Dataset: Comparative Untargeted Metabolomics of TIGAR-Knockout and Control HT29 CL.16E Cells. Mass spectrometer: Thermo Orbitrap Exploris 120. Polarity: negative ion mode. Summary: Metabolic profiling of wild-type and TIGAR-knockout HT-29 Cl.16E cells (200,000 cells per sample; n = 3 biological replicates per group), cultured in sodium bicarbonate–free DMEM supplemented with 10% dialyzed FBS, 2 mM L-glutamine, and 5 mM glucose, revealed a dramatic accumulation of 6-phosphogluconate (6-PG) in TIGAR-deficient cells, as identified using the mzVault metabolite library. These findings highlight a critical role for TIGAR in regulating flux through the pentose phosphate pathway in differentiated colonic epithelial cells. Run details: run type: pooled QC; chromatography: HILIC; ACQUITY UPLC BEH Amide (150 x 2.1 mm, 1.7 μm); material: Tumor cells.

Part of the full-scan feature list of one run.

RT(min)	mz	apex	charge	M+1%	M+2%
7.28	790.5075	5.7e5	-	-	-
7.28	254.8717	1.8e6	-	-	-
7.28	139.9756	1.2e6	-	-	-
7.28	652.5957	1.1e6	-	-	-
7.28	750.5533	6.5e5	-	-	-
7.28	546.6728	6.4e5	-	-	-
7.29	172.9260	2.1e6	-	-	-
7.29	511.7014	9.3e5	-	-	-
7.29	326.8152	6.4e5	-	-	-
7.29	496.7113	6.1e5	-	-	-
7.29	296.8240	6.1e5	-	-	-
7.29	78.9590	1.8e6	-	-	-
7.29	164.9550	2.8e6	-	-	-
7.30	183.9675	1.4e6	-	-	-
7.32	72.9697	3.7e6	-	-	-
7.32	220.8872	2.0e6	-	-	-
7.33	164.9550	2.5e6	-	-	-
7.33	78.9590	1.8e6	-	-	-
7.34	183.9675	1.4e6	-	-	-
7.34	95.9802	1.1e6	-	-	-
7.34	164.9550	2.6e6	-	-	-
7.36	198.0327	5.4e5	-	-	-
7.37	78.9590	1.8e6	-	-	-
7.37	183.9675	1.3e6	-	-	-
7.38	95.9802	1.2e6	-	-	-
7.38	96.9696	1.9e6	-	-	-
7.39	154.9474	2.7e6	-	-	-
7.39	172.9579	2.2e6	-	-	-
7.39	183.9675	1.3e6	-	-	-
7.39	221.0307	9.2e5	1	7	-
7.39	196.9943	1.6e6	1	4	8
7.39	178.9837	6.2e5	-	-	-
7.41	112.9611	1.7e6	-	-	-
7.41	164.9550	2.7e6	-	-	-
7.41	89.0428	5.4e5	-	-	-
7.42	95.9802	1.2e6	-	-	-
7.42	154.0622	2.1e6	-	-	-
7.42	78.9590	1.6e6	-	-	-
7.42	183.9674	1.4e6	-	-	-
7.43	112.0517	1.3e6	-	-	-
7.45	183.9675	1.4e6	-	-	-
7.46	154.9474	2.0e6	-	-	-
7.46	78.9590	1.6e6	-	-	-
7.46	112.0516	1.1e6	-	-	-
7.48	116.9596	3.9e6	-	-	-
7.48	154.9155	2.7e6	-	-	-
7.48	72.9697	2.4e6	-	-	-
7.48	112.9611	1.8e6	-	-	-
7.48	96.9696	1.6e6	-	-	-
7.48	164.9550	2.7e6	-	-	-
7.48	95.9802	1.2e6	-	-	-
7.48	78.9590	1.6e6	-	-	-
7.48	183.9675	1.5e6	-	-	-
7.49	414.7654	9.9e5	-	-	-
7.49	360.7969	7.1e5	-	-	-
7.49	496.7114	6.8e5	-	-	-
7.51	358.7988	2.3e6	1	4	-
7.51	301.8490	6.0e5	-	-	-
7.52	276.8537	3.7e6	1	3	21
7.52	480.7374	1.2e6	-	-	-
7.52	156.9520	2.4e6	-	-	-
7.52	398.7914	1.8e6	-	-	-
7.52	222.8853	1.8e6	-	-	-
7.52	520.7300	6.1e5	-	-	-
7.52	188.9393	1.4e6	-	-	-
7.52	89.0428	6.1e5	-	-	-
7.52	194.9081	5.0e5	-	-	-
7.53	342.8248	3.6e6	1	4	24
7.53	112.9611	1.9e6	-	-	-
7.54	140.9781	3.7e6	-	-	-
7.54	382.8174	3.2e6	1	4	22
7.54	464.7634	1.7e6	-	-	-
7.54	504.7560	1.0e6	1	7	26
7.55	138.9415	5.8e6	1	1	-
7.55	448.7894	3.0e6	1	5	23
7.55	570.7280	8.7e5	-	-	-
7.55	586.7020	5.7e5	-	-	-
7.55	240.8898	5.3e5	-	-	-
7.55	156.9521	2.2e6	-	-	-
7.55	447.8054	5.2e5	-	-	-
7.56	188.9393	4.9e6	-	-	-
7.56	262.8779	9.6e5	-	-	-
7.56	407.8126	5.7e5	-	-	-
7.56	154.9474	1.4e6	-	-	-
7.56	285.8750	9.6e5	-	-	-
7.56	676.6921	6.8e5	-	-	-
7.56	610.7204	5.5e5	-	-	-
7.57	162.9593	6.8e6	-	-	-
7.57	488.7820	2.1e6	-	-	-
7.57	326.8516	6.5e6	1	4	15
7.57	366.8434	6.1e6	1	5	16
7.57	344.8614	6.5e5	-	-	-
7.57	782.6565	5.3e5	-	-	-
7.58	140.9781	6.7e6	-	-	-
7.58	432.8154	6.4e6	-	-	-
7.58	178.9340	4.6e6	-	-	-
7.58	554.7540	1.8e6	-	-	-
7.58	660.7183	1.2e6	-	-	-
7.58	594.7466	1.0e6	-	-	-
7.58	187.9552	8.7e5	-	-	-
7.58	888.6206	5.8e5	-	-	-
7.58	766.6825	8.9e5	-	-	-
7.59	269.9011	2.4e6	-	-	-
7.59	375.8645	1.9e6	-	-	-
7.59	391.8384	1.3e6	-	-	-
7.59	431.8314	1.3e6	-	-	-
7.59	325.8676	9.7e5	-	-	-
7.59	497.8034	9.3e5	-	-	-
7.59	371.8461	7.3e5	-	-	-
7.60	119.0170	6.4e6	-	-	-
7.60	472.8081	4.6e6	1	6	-
7.60	652.7313	5.1e5	-	-	-
7.60	162.9581	6.8e6	-	-	-
7.60	644.7444	2.6e6	-	-	-
7.60	434.8131	9.4e5	-	-	-
7.60	272.9008	6.8e5	-	-	-
7.60	700.7108	6.3e5	-	-	-
7.60	697.7265	6.3e5	-	-	-
7.60	611.7583	5.3e5	-	-	-
7.61	538.7800	3.2e6	-	-	-
7.61	363.8591	1.7e6	-	-	-
7.61	378.8645	7.0e5	-	-	-
7.61	978.6105	6.4e5	-	-	-
7.61	284.8983	2.6e6	-	-	-
7.61	578.7727	2.3e6	-	-	-
7.61	415.8574	2.2e6	-	-	-
7.61	424.8283	1.6e6	1	30	-
7.61	312.8758	1.1e6	-	-	-
7.61	872.6467	9.6e5	-	-	-
7.61	474.8066	6.9e5	-	-	-
7.61	664.7407	6.7e5	1	46	-
7.61	312.8933	6.2e5	-	-	-
7.61	309.8936	2.1e6	-	-	-
7.61	352.8676	1.1e6	-	-	-
7.61	328.8882	9.5e5	-	-	-
7.61	583.7751	8.0e5	-	-	-
7.61	417.8445	7.2e5	-	-	-
7.61	477.8107	5.9e5	-	-	-
7.61	591.7624	5.6e5	-	-	-
7.62	717.7228	5.5e5	-	-	-
7.62	709.7356	1.0e6	1	30	-
7.62	742.7216	8.9e5	1	34	-
7.62	762.7175	7.2e5	-	-	-
7.63	856.6727	2.0e6	1	13	16
7.63	481.8294	1.5e6	-	-	-
7.63	689.7395	1.2e6	1	31	-
7.63	418.8388	1.1e6	-	-	-
7.63	656.7535	1.0e6	-	-	-
7.63	603.7709	9.2e5	1	42	-
7.63	795.7038	6.9e5	-	-	-
7.63	790.7011	6.5e5	-	-	-
7.63	311.8811	6.4e5	-	-	-
7.63	458.8319	5.5e5	-	-	-
7.63	119.0170	6.4e6	-	-	-
7.63	750.7085	1.8e6	1	16	19
7.63	383.8554	1.7e6	-	-	-
7.63	962.6367	1.2e6	-	-	-
7.63	246.9041	1.0e6	-	-	-
7.63	575.7884	9.1e5	1	25	-
7.63	684.7369	9.1e5	-	-	-
7.63	469.8238	8.7e5	-	-	-
7.63	351.8728	5.5e5	-	-	-
7.64	522.8060	6.3e6	-	-	-
7.64	562.7987	4.3e6	-	-	-
7.64	521.8220	8.7e5	-	-	-
7.64	815.6996	7.0e5	1	34	-
7.64	681.7524	1.7e6	1	29	-
7.64	595.7846	9.3e5	-	-	-
7.64	418.8570	6.3e5	-	-	-
7.64	629.7722	5.9e5	-	-	-
7.64	841.7010	5.5e5	-	-	-
7.65	636.7574	1.1e6	1	32	-
7.65	893.6803	6.9e5	1	53	-
7.65	484.8289	6.4e5	-	-	-
7.65	668.7631	1.6e6	-	-	-
7.65	457.8378	5.2e5	-	-	-
7.66	408.8544	5.5e6	-	-	-
7.66	355.8721	4.0e6	1	8	-
7.66	734.7347	3.3e6	-	-	-
7.66	164.9549	2.2e6	-	-	-
7.66	648.7666	1.9e6	-	-	-
7.66	183.9675	1.4e6	-	-	-
7.66	409.3560	5.8e5	-	-	-
7.66	628.7703	6.0e6	-	-	-
7.66	754.7306	1.2e6	1	36	-
7.66	807.7128	9.2e5	1	46	-
7.66	880.6912	9.2e5	-	-	-
7.66	356.3738	6.2e5	-	-	-
7.66	184.9679	1.5e6	-	-	-
7.67	860.6946	7.0e5	-	-	-
7.67	913.6771	6.8e5	1	41	-
7.67	966.6592	5.6e5	-	-	-
7.67	774.7271	1.3e6	-	-	-
7.67	787.7166	1.2e6	1	36	-
7.67	986.6549	5.2e5	-	-	-
7.68	840.6987	4.4e6	-	-	-
7.68	946.6626	2.7e6	-	-	-
7.68	701.7486	1.4e6	-	-	-
7.68	342.8824	7.9e5	-	-	-
7.68	409.8546	5.9e5	-	-	-
